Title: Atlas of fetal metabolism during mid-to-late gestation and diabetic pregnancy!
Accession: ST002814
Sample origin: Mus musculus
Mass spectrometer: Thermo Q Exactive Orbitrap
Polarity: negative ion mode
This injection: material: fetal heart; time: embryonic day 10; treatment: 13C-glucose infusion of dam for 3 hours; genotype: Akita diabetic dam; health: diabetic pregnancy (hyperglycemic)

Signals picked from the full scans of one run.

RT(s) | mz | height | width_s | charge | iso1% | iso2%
94 | 239.202 | 1.2e6 | 16 | - | - | -
94 | 613.542 | 1.2e6 | 19 | 1 | 49 | -
94 | 557.479 | 1.2e6 | 11 | - | - | -
94 | 225.186 | 9.7e5 | 11 | - | - | -
94 | 301.239 | 9.6e5 | 19 | - | - | -
94 | 280.278 | 9.3e5 | 27 | - | - | -
94 | 485.214 | 8.6e5 | 30 | - | - | -
94 | 283.313 | 8.0e5 | 30 | - | - | -
94 | 303.233 | 7.8e5 | 16 | - | - | -
94 | 536.505 | 6.7e5 | 13 | - | - | -
94 | 282.281 | 6.4e5 | 27 | - | - | -
94 | 486.170 | 6.3e5 | 24 | - | - | -
94 | 280.330 | 6.0e5 | 22 | - | - | -
94 | 85.028 | 5.0e5 | 27 | - | - | -
94 | 295.265 | 4.9e5 | 22 | - | - | -
94 | 70.066 | 4.9e5 | 24 | - | - | -
94 | 583.361 | 4.8e5 | 22 | - | - | -
94 | 273.207 | 4.7e5 | 19 | - | - | -
94 | 240.059 | 4.7e5 | 14 | - | - | -
94 | 547.145 | 4.6e5 | 24 | - | - | -
94 | 325.275 | 4.5e5 | 19 | - | - | -
94 | 309.154 | 4.0e5 | 22 | - | - | -
94 | 280.203 | 3.9e5 | 24 | - | - | -
97 | 280.265 | 1.9e8 | 27 | 1 | 19 | 2
97 | 278.249 | 7.7e7 | 27 | 1 | 19 | -
97 | 199.170 | 1.5e7 | 16 | 1 | 15 | -
97 | 254.249 | 1.3e7 | 24 | - | - | -
97 | 269.213 | 8.3e6 | 16 | 1 | 19 | -
97 | 385.179 | 8.1e6 | 22 | 1 | 20 | 6
97 | 292.228 | 4.6e6 | 24 | 1 | 21 | -
97 | 255.341 | 4.3e6 | 16 | 1 | 17 | -
97 | 213.186 | 3.7e6 | 16 | 1 | 12 | -
97 | 227.241 | 3.5e6 | 16 | 1 | 12 | -
97 | 299.260 | 3.3e6 | 19 | - | - | -
97 | 205.159 | 3.1e6 | 24 | 1 | 13 | -
97 | 271.228 | 3.1e6 | 19 | - | - | -
97 | 227.293 | 2.8e6 | 13 | - | - | -
97 | 255.121 | 2.1e6 | 11 | - | - | -
97 | 371.280 | 1.8e6 | 22 | - | - | -
97 | 241.181 | 1.8e6 | 16 | - | - | -
97 | 227.161 | 1.7e6 | 19 | - | - | -
97 | 267.233 | 1.6e6 | 22 | - | - | -
97 | 294.244 | 1.6e6 | 19 | - | - | -
97 | 315.218 | 1.5e6 | 16 | - | - | -
97 | 329.233 | 1.5e6 | 19 | - | - | -
97 | 197.154 | 1.4e6 | 16 | - | - | -
97 | 227.153 | 1.4e6 | 11 | - | - | -
97 | 324.254 | 1.4e6 | 24 | - | - | -
97 | 412.190 | 1.3e6 | 19 | - | - | -
97 | 255.198 | 1.3e6 | 16 | - | - | -
97 | 373.296 | 1.2e6 | 22 | 1 | 26 | -
97 | 283.193 | 1.2e6 | 22 | - | - | -
97 | 311.223 | 1.2e6 | 19 | - | - | -
97 | 168.989 | 1.1e6 | 14 | - | - | -
97 | 227.246 | 1.1e6 | 22 | - | - | -
97 | 401.327 | 9.0e5 | 30 | - | - | -
97 | 283.391 | 8.9e5 | 16 | - | - | -
97 | 508.474 | 8.0e5 | 14 | - | - | -
97 | 249.078 | 7.5e5 | 16 | - | - | -
97 | 343.249 | 7.2e5 | 19 | - | - | -
97 | 249.150 | 6.9e5 | 16 | - | - | -
97 | 239.129 | 6.2e5 | 16 | - | - | -
97 | 267.197 | 5.5e5 | 8 | - | - | -
97 | 309.280 | 5.2e5 | 24 | - | - | -
97 | 534.489 | 5.0e5 | 11 | - | - | -
97 | 371.115 | 4.6e5 | 11 | - | - | -
97 | 428.185 | 4.6e5 | 16 | - | - | -
97 | 428.208 | 4.2e5 | 25 | - | - | -
97 | 486.164 | 4.1e5 | 36 | - | - | -
97 | 277.166 | 4.0e5 | 22 | - | - | -
97 | 251.201 | 4.0e5 | 19 | - | - | -
97 | 792.540 | 3.8e5 | 35 | - | - | -
100 | 171.138 | 2.2e7 | 16 | 1 | 12 | -
100 | 248.080 | 7.4e6 | 19 | 2 | 30 | -
100 | 401.161 | 5.8e6 | 19 | 1 | 25 | -
100 | 265.108 | 5.1e6 | 24 | 1 | 20 | -
100 | 385.166 | 4.9e6 | 22 | 1 | 34 | -
100 | 185.154 | 4.1e6 | 16 | 1 | 12 | -
100 | 296.260 | 3.3e6 | 22 | 1 | 25 | -
100 | 255.274 | 3.1e6 | 27 | 1 | 16 | -
100 | 255.281 | 3.1e6 | 24 | 1 | 29 | -
100 | 269.140 | 2.7e6 | 19 | - | - | -
100 | 226.218 | 2.6e6 | 22 | - | - | -
100 | 211.134 | 2.5e6 | 14 | - | - | -
100 | 255.259 | 2.1e6 | 24 | - | - | -
100 | 241.072 | 2.0e6 | 16 | - | - | -
100 | 415.140 | 1.5e6 | 22 | - | - | -
100 | 227.110 | 1.5e6 | 19 | - | - | -
100 | 301.202 | 1.4e6 | 16 | - | - | -
100 | 243.197 | 1.2e6 | 14 | - | - | -
100 | 280.215 | 1.2e6 | 24 | - | - | -
100 | 227.223 | 1.2e6 | 16 | - | - | -
100 | 283.229 | 1.1e6 | 19 | - | - | -
100 | 412.177 | 1.1e6 | 19 | - | - | -
100 | 276.234 | 1.1e6 | 24 | - | - | -
100 | 340.250 | 9.1e5 | 24 | - | - | -
100 | 183.138 | 7.2e5 | 16 | - | - | -
100 | 315.254 | 6.4e5 | 11 | - | - | -
100 | 322.239 | 5.8e5 | 16 | - | - | -
100 | 257.213 | 5.2e5 | 11 | - | - | -
100 | 115.039 | 4.9e5 | 14 | - | - | -
100 | 269.176 | 4.8e5 | 19 | - | - | -
100 | 278.198 | 4.2e5 | 22 | - | - | -
102 | 417.156 | 2.9e7 | 19 | 1 | 23 | 4
102 | 314.270 | 7.5e6 | 16 | 1 | 16 | -
102 | 312.255 | 5.6e6 | 19 | 1 | 23 | -
102 | 253.145 | 2.8e6 | 16 | 1 | 16 | -
102 | 213.149 | 1.9e6 | 14 | 1 | 15 | -
102 | 308.223 | 1.5e6 | 19 | - | - | -
102 | 169.123 | 1.3e6 | 16 | - | - | -
102 | 313.239 | 1.3e6 | 19 | - | - | -
102 | 286.275 | 1.2e6 | 27 | - | - | -
102 | 198.186 | 1.2e6 | 19 | - | - | -
102 | 287.186 | 1.1e6 | 14 | - | - | -
102 | 145.050 | 1.1e6 | 19 | - | - | -
102 | 373.260 | 9.4e5 | 27 | - | - | -
102 | 163.123 | 9.2e5 | 16 | - | - | -
102 | 903.447 | 8.4e5 | 16 | 1 | 57 | -
102 | 149.023 | 8.0e5 | 19 | - | - | -
102 | 429.156 | 6.1e5 | 16 | - | - | -
102 | 273.172 | 5.9e5 | 11 | - | - | -
102 | 460.161 | 5.7e5 | 16 | - | - | -
102 | 800.560 | 5.5e5 | 16 | - | - | -
102 | 229.181 | 5.5e5 | 14 | - | - | -
102 | 306.208 | 5.3e5 | 22 | - | - | -
102 | 500.278 | 5.2e5 | 19 | - | - | -
102 | 343.268 | 4.7e5 | 24 | - | - | -
102 | 209.154 | 4.5e5 | 14 | - | - | -
102 | 604.326 | 4.4e5 | 22 | - | - | -
102 | 279.088 | 4.2e5 | 14 | - | - | -
102 | 557.329 | 3.6e5 | 19 | - | - | -
105 | 157.123 | 2.2e7 | 11 | 1 | 9 | -
105 | 155.107 | 4.5e6 | 14 | - | - | -
105 | 328.249 | 3.6e6 | 16 | 1 | 17 | -
105 | 310.239 | 3.4e6 | 24 | 1 | 21 | -
105 | 165.040 | 3.0e6 | 16 | - | - | -
105 | 156.115 | 1.6e6 | 14 | - | - | -
105 | 326.234 | 1.1e6 | 19 | - | - | -
105 | 580.326 | 6.3e5 | 16 | - | - | -
105 | 215.165 | 5.9e5 | 16 | - | - | -
105 | 151.039 | 5.7e5 | 19 | - | - | -
105 | 241.145 | 5.5e5 | 27 | - | - | -
105 | 287.223 | 5.2e5 | 14 | - | - | -
105 | 280.388 | 4.1e5 | 14 | - | - | -
105 | 91.244 | 3.8e5 | 30 | - | - | -
108 | 143.107 | 1.2e8 | 11 | 1 | 8 | -
108 | 149.107 | 2.4e6 | 14 | - | - | -
108 | 299.223 | 1.6e6 | 14 | - | - | -
108 | 199.134 | 1.5e6 | 16 | - | - | -
108 | 433.151 | 1.4e6 | 16 | 1 | 21 | -
108 | 155.071 | 9.6e5 | 16 | - | - | -
108 | 227.129 | 7.8e5 | 16 | - | - | -
108 | 280.312 | 7.5e5 | 33 | - | - | -
108 | 159.138 | 5.5e5 | 14 | - | - | -
108 | 184.134 | 4.5e5 | 11 | - | - | -
111 | 163.076 | 1.9e7 | 11 | 1 | 10 | -
111 | 233.077 | 1.5e7 | 11 | 2 | 21 | -
111 | 148.952 | 9.5e6 | 14 | - | - | -
111 | 239.176 | 8.7e6 | 14 | 1 | 11 | -
111 | 467.161 | 4.6e6 | 11 | 1 | 22 | -
111 | 141.091 | 3.2e6 | 16 | - | - | -
111 | 185.118 | 1.8e6 | 16 | - | - | -
111 | 170.118 | 1.6e6 | 16 | - | - | -
111 | 465.145 | 1.1e6 | 14 | - | - | -
111 | 556.326 | 1.0e6 | 22 | - | - | -
111 | 99.044 | 9.1e5 | 16 | - | - | -
111 | 242.176 | 7.5e5 | 8 | - | - | -
111 | 213.113 | 6.4e5 | 14 | - | - | -
111 | 201.149 | 5.7e5 | 19 | - | - | -
111 | 299.271 | 5.5e5 | 14 | - | - | -
111 | 725.467 | 5.4e5 | 11 | - | - | -
111 | 150.947 | 4.9e5 | 14 | - | - | -
113 | 121.028 | 6.7e6 | 11 | 1 | 8 | -
113 | 142.099 | 4.8e6 | 11 | 1 | 15 | -
113 | 431.135 | 4.3e6 | 14 | 1 | 23 | -
113 | 227.177 | 2.8e6 | 11 | - | - | -
113 | 285.207 | 2.8e6 | 11 | - | - | -
113 | 159.102 | 1.3e6 | 16 | - | - | -
113 | 232.069 | 9.9e5 | 11 | - | - | -
113 | 341.281 | 9.7e5 | 16 | - | - | -
113 | 253.072 | 9.3e5 | 11 | - | - | -
113 | 168.102 | 6.5e5 | 14 | - | - | -
113 | 186.149 | 5.7e5 | 8 | - | - | -
113 | 145.122 | 5.6e5 | 11 | - | - | -
113 | 201.113 | 5.0e5 | 11 | - | - | -
113 | 445.115 | 4.7e5 | 11 | - | - | -
116 | 199.145 | 4.5e7 | 11 | - | - | -
116 | 190.144 | 2.2e7 | 11 | 1 | 9 | -
116 | 129.091 | 1.5e7 | 8 | 1 | 6 | -
116 | 271.192 | 2.7e6 | 8 | - | - | -
116 | 157.086 | 2.7e6 | 11 | - | - | -
116 | 171.102 | 2.4e6 | 14 | - | - | -
116 | 127.075 | 1.8e6 | 8 | - | - | -
116 | 172.134 | 1.3e6 | 8 | - | - | -
116 | 165.019 | 1.0e6 | 11 | - | - | -
116 | 311.078 | 1.0e6 | 11 | - | - | -
116 | 187.133 | 1.0e6 | 22 | - | - | -
116 | 164.977 | 1.0e6 | 11 | - | - | -
116 | 145.086 | 9.5e5 | 8 | - | - | -
116 | 173.118 | 8.1e5 | 19 | - | - | -
